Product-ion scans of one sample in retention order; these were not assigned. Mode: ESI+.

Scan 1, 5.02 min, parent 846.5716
679.365; I=1.000
413.266; I=0.304
592.449; I=0.179
691.412; I=0.103
301.140; I=0.096
846.572; I=0.052
691.526; I=0.014
679.457; I=0.012
679.563; I=0.011

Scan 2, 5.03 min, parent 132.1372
132.139; I=1.000
86.098; I=0.503
58.067; I=0.202
115.088; I=0.123
73.041; I=0.091
114.124; I=0.062
55.035; I=0.040
90.091; I=0.034
74.069; I=0.023
72.091; I=0.023
115.133; I=0.019
72.082; I=0.019
100.110; I=0.018

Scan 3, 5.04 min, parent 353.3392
340.358; I=1.000
149.023; I=0.337
74.098; I=0.038
69.072; I=0.034
339.291; I=0.032
205.089; I=0.031
313.219; I=0.026
323.202; I=0.019
313.153; I=0.015
335.333; I=0.015
340.236; I=0.013
209.084; I=0.013
127.088; I=0.012
75.097; I=0.012
239.138; I=0.011

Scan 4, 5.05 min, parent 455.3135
149.023; I=1.000
455.315; I=0.520
433.332; I=0.503
391.284; I=0.396
279.159; I=0.135
167.033; I=0.064
275.169; I=0.046
340.362; I=0.041
414.273; I=0.041
307.191; I=0.030
293.173; I=0.030
289.175; I=0.027
433.400; I=0.027
413.259; I=0.021
433.213; I=0.020
59.062; I=0.020
438.279; I=0.016
414.257; I=0.014
289.191; I=0.014
353.351; I=0.012
416.201; I=0.011

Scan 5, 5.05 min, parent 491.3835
455.319; I=1.000
59.063; I=0.563
149.024; I=0.507
391.285; I=0.440
433.329; I=0.322
491.383; I=0.255
279.162; I=0.150
433.345; I=0.148
414.275; I=0.125
455.394; I=0.053
340.364; I=0.050
167.034; I=0.042
455.213; I=0.038
433.378; I=0.035
275.163; I=0.034
414.293; I=0.030
293.173; I=0.029
301.146; I=0.027
101.111; I=0.027
307.189; I=0.026
289.197; I=0.023
474.312; I=0.022

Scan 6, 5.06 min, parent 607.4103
455.317; I=1.000
433.336; I=0.523
391.289; I=0.485
491.396; I=0.463
59.063; I=0.229
414.269; I=0.199
149.024; I=0.109
520.415; I=0.104
520.458; I=0.092
520.345; I=0.083
502.362; I=0.082
491.303; I=0.081
279.160; I=0.073
503.313; I=0.072
455.228; I=0.063
520.440; I=0.057
307.195; I=0.048
549.331; I=0.043
473.439; I=0.040
520.381; I=0.037
167.037; I=0.035
340.374; I=0.034

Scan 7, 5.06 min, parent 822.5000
675.548; I=1.000
822.504; I=0.863
184.074; I=0.575
675.434; I=0.205
455.314; I=0.101
433.335; I=0.057
391.288; I=0.040
607.415; I=0.037
491.398; I=0.034
520.447; I=0.022
607.453; I=0.020
657.536; I=0.020
604.339; I=0.019
491.373; I=0.019
675.296; I=0.013
491.316; I=0.013
414.269; I=0.013
607.331; I=0.011
520.385; I=0.010

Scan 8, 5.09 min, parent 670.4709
301.140; I=1.000
653.449; I=0.556
670.473; I=0.406
519.371; I=0.315
385.294; I=0.217
119.086; I=0.200
522.416; I=0.158
579.295; I=0.148
501.357; I=0.126
239.236; I=0.099
579.543; I=0.063
539.446; I=0.053
135.082; I=0.040
579.475; I=0.039
579.378; I=0.038
324.324; I=0.036
579.424; I=0.027
252.121; I=0.027
367.287; I=0.024
129.055; I=0.023
539.479; I=0.017
191.109; I=0.017

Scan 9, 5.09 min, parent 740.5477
653.454; I=1.000
670.472; I=0.879
519.365; I=0.592
301.142; I=0.546
740.546; I=0.513
385.295; I=0.369
501.361; I=0.201
239.238; I=0.158
522.424; I=0.103
579.294; I=0.075
653.381; I=0.070
579.537; I=0.066
522.400; I=0.065
579.467; I=0.051
579.349; I=0.047
579.383; I=0.041
539.440; I=0.037
373.347; I=0.031
119.084; I=0.031
88.112; I=0.029
579.427; I=0.028
350.345; I=0.026

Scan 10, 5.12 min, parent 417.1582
417.159; I=1.000
147.114; I=0.441
361.103; I=0.414
59.065; I=0.167
57.072; I=0.128
279.112; I=0.121
271.206; I=0.120
119.089; I=0.026

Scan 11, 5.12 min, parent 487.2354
417.162; I=1.000
165.027; I=0.146
147.118; I=0.119
335.198; I=0.106
223.054; I=0.098
147.018; I=0.096
470.428; I=0.063
417.326; I=0.044
417.372; I=0.044
229.011; I=0.044
133.103; I=0.042
361.099; I=0.041
59.064; I=0.039
305.049; I=0.038
343.077; I=0.027
147.133; I=0.026
135.021; I=0.025
279.118; I=0.024
211.004; I=0.021
361.080; I=0.021
271.202; I=0.018
123.079; I=0.016

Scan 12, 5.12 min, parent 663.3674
417.159; I=1.000
487.248; I=0.386
59.062; I=0.226
165.031; I=0.200
663.373; I=0.194
361.092; I=0.141
147.116; I=0.136
417.366; I=0.087
229.007; I=0.084
305.037; I=0.083
487.382; I=0.082
147.020; I=0.074
417.331; I=0.054
487.360; I=0.047
417.224; I=0.043
335.170; I=0.039
223.047; I=0.036
243.177; I=0.033
215.138; I=0.031
361.119; I=0.030
645.542; I=0.027
301.140; I=0.018

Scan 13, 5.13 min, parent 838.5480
678.505; I=1.000
802.533; I=0.370
184.074; I=0.240
391.285; I=0.184
838.559; I=0.070
417.163; I=0.047
339.291; I=0.046
663.470; I=0.045
798.558; I=0.033
802.638; I=0.031
798.598; I=0.028
385.270; I=0.025
803.555; I=0.021
487.238; I=0.020
821.525; I=0.019
653.551; I=0.019
279.159; I=0.016
663.380; I=0.016
798.529; I=0.015
663.355; I=0.014
149.026; I=0.014
219.173; I=0.013

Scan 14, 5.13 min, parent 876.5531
876.555; I=1.000
184.073; I=0.190
678.506; I=0.158
802.534; I=0.077
599.503; I=0.073
838.495; I=0.056
391.283; I=0.021
339.292; I=0.013
417.159; I=0.009
873.759; I=0.008
859.549; I=0.008
385.273; I=0.008
798.563; I=0.006
803.512; I=0.006
859.518; I=0.006

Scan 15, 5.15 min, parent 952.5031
930.529; I=1.000
952.511; I=0.360
745.513; I=0.157
865.477; I=0.069
623.503; I=0.057
843.494; I=0.040
207.998; I=0.036
723.538; I=0.035
900.560; I=0.027
883.549; I=0.014

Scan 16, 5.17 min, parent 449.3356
59.063; I=1.000
449.337; I=0.727
366.264; I=0.123
366.370; I=0.037
279.093; I=0.019
366.215; I=0.012
284.297; I=0.012

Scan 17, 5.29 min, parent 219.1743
219.175; I=1.000
98.976; I=0.431
203.150; I=0.194
133.105; I=0.157
135.000; I=0.118
116.988; I=0.118
119.090; I=0.109
159.033; I=0.069
131.087; I=0.062
195.013; I=0.057
177.044; I=0.054
161.091; I=0.052
121.098; I=0.045
56.969; I=0.041
195.031; I=0.038
146.075; I=0.033
54.989; I=0.020
203.130; I=0.019
147.121; I=0.016

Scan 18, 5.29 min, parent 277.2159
235.172; I=1.000
219.173; I=0.801
277.214; I=0.586
203.144; I=0.276
179.106; I=0.231
57.071; I=0.173
195.021; I=0.093
177.039; I=0.088
145.098; I=0.069
195.054; I=0.066
133.107; I=0.066
123.050; I=0.053
161.094; I=0.048
123.042; I=0.047
142.075; I=0.045
122.073; I=0.042
190.953; I=0.026
163.072; I=0.024
133.095; I=0.022
59.065; I=0.022
173.107; I=0.012
162.112; I=0.012

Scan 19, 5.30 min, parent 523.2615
352.359; I=1.000
523.262; I=0.476
159.080; I=0.368
505.397; I=0.094
215.083; I=0.072
235.169; I=0.072
281.167; I=0.060
159.021; I=0.060
151.028; I=0.058
131.086; I=0.055
505.435; I=0.041
149.018; I=0.039
144.059; I=0.028
352.246; I=0.027
219.175; I=0.027
150.025; I=0.026
133.064; I=0.024
150.034; I=0.024
253.119; I=0.024
207.091; I=0.023
505.289; I=0.022
107.049; I=0.021

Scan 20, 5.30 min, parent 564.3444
352.358; I=1.000
523.262; I=0.742
159.080; I=0.454
564.351; I=0.335
219.175; I=0.138
215.084; I=0.107
505.442; I=0.094
346.175; I=0.092
505.387; I=0.089
547.394; I=0.085
159.020; I=0.081
260.165; I=0.067
235.167; I=0.055
131.085; I=0.053
352.240; I=0.052
253.123; I=0.050
281.163; I=0.042
151.031; I=0.040
150.024; I=0.038
523.348; I=0.036
277.217; I=0.035
413.323; I=0.030

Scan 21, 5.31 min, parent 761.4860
599.506; I=1.000
352.358; I=0.663
219.174; I=0.617
523.264; I=0.557
576.505; I=0.481
564.343; I=0.293
313.277; I=0.104
159.080; I=0.103
632.315; I=0.095
184.073; I=0.092
346.173; I=0.091
260.164; I=0.084
505.402; I=0.079
564.411; I=0.074
547.391; I=0.073
523.342; I=0.066
235.169; I=0.065
599.380; I=0.064
576.540; I=0.063
632.346; I=0.058
564.523; I=0.058
688.387; I=0.058

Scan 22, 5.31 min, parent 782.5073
782.519; I=1.000
219.175; I=0.834
761.512; I=0.812
576.508; I=0.695
599.505; I=0.658
523.257; I=0.376
564.345; I=0.356
352.358; I=0.329
761.585; I=0.319
346.177; I=0.151
184.074; I=0.146
632.355; I=0.120
688.392; I=0.112
632.328; I=0.109
260.164; I=0.091
575.507; I=0.090
132.138; I=0.084
599.379; I=0.079
744.458; I=0.056
217.157; I=0.056
313.270; I=0.051
564.451; I=0.048

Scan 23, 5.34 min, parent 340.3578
301.141; I=1.000
340.356; I=0.538
149.023; I=0.273
300.193; I=0.019
279.162; I=0.013
205.086; I=0.012

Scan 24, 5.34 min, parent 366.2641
88.113; I=1.000
340.357; I=0.539
301.141; I=0.529
366.265; I=0.064
149.023; I=0.058
349.347; I=0.031
331.338; I=0.023
279.095; I=0.016
135.118; I=0.015

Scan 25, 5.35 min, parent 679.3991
653.442; I=1.000
670.470; I=0.323
621.343; I=0.097
59.063; I=0.087
119.085; I=0.069
519.368; I=0.042
385.297; I=0.038
533.374; I=0.015
515.359; I=0.012
533.347; I=0.012

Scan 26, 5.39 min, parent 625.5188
625.517; I=1.000
413.267; I=0.487
469.335; I=0.485
478.390; I=0.301
447.348; I=0.198
339.290; I=0.114
534.455; I=0.078
534.489; I=0.046
534.383; I=0.043
429.364; I=0.041
478.235; I=0.037
534.426; I=0.037
59.064; I=0.037
307.190; I=0.032
534.335; I=0.028
415.049; I=0.026
399.257; I=0.023
119.085; I=0.023
117.072; I=0.014
467.844; I=0.012
289.186; I=0.012
413.326; I=0.012

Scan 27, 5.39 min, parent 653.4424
625.517; I=1.000
653.443; I=0.432
119.086; I=0.298
413.267; I=0.233
478.388; I=0.143
469.354; I=0.124
339.293; I=0.097
447.352; I=0.093
469.329; I=0.082
469.376; I=0.048
534.470; I=0.037
478.419; I=0.029
625.612; I=0.024
625.302; I=0.022
469.400; I=0.020
59.063; I=0.019
524.471; I=0.019
534.457; I=0.018
625.388; I=0.017
429.371; I=0.015
534.361; I=0.015
301.143; I=0.014

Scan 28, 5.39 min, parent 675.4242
675.418; I=1.000
625.520; I=0.865
653.438; I=0.833
413.265; I=0.241
469.334; I=0.168
339.291; I=0.125
469.363; I=0.120
478.389; I=0.112
447.352; I=0.077
653.570; I=0.065
119.087; I=0.050
653.526; I=0.046
534.467; I=0.028
478.304; I=0.027
534.416; I=0.025
653.287; I=0.025
653.341; I=0.023
469.304; I=0.023
413.326; I=0.020
517.349; I=0.017
447.326; I=0.016
534.320; I=0.014

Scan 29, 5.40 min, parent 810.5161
810.522; I=1.000
625.519; I=0.810
689.561; I=0.308
800.523; I=0.242
669.488; I=0.215
339.288; I=0.067
741.447; I=0.048
675.430; I=0.041
184.072; I=0.036
617.455; I=0.034
385.273; I=0.015
653.431; I=0.012
695.511; I=0.008
623.524; I=0.008

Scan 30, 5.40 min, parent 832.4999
810.520; I=1.000
625.518; I=0.996
828.550; I=0.604
832.507; I=0.526
669.486; I=0.259
689.560; I=0.135
184.072; I=0.120
800.507; I=0.080
339.289; I=0.068
741.457; I=0.036
810.593; I=0.035
207.997; I=0.033
385.275; I=0.022
623.511; I=0.021
695.505; I=0.019
828.680; I=0.018
828.455; I=0.018
647.512; I=0.018
675.424; I=0.016
810.652; I=0.015
769.457; I=0.014
647.487; I=0.013

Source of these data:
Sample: run type: pooled QC
Data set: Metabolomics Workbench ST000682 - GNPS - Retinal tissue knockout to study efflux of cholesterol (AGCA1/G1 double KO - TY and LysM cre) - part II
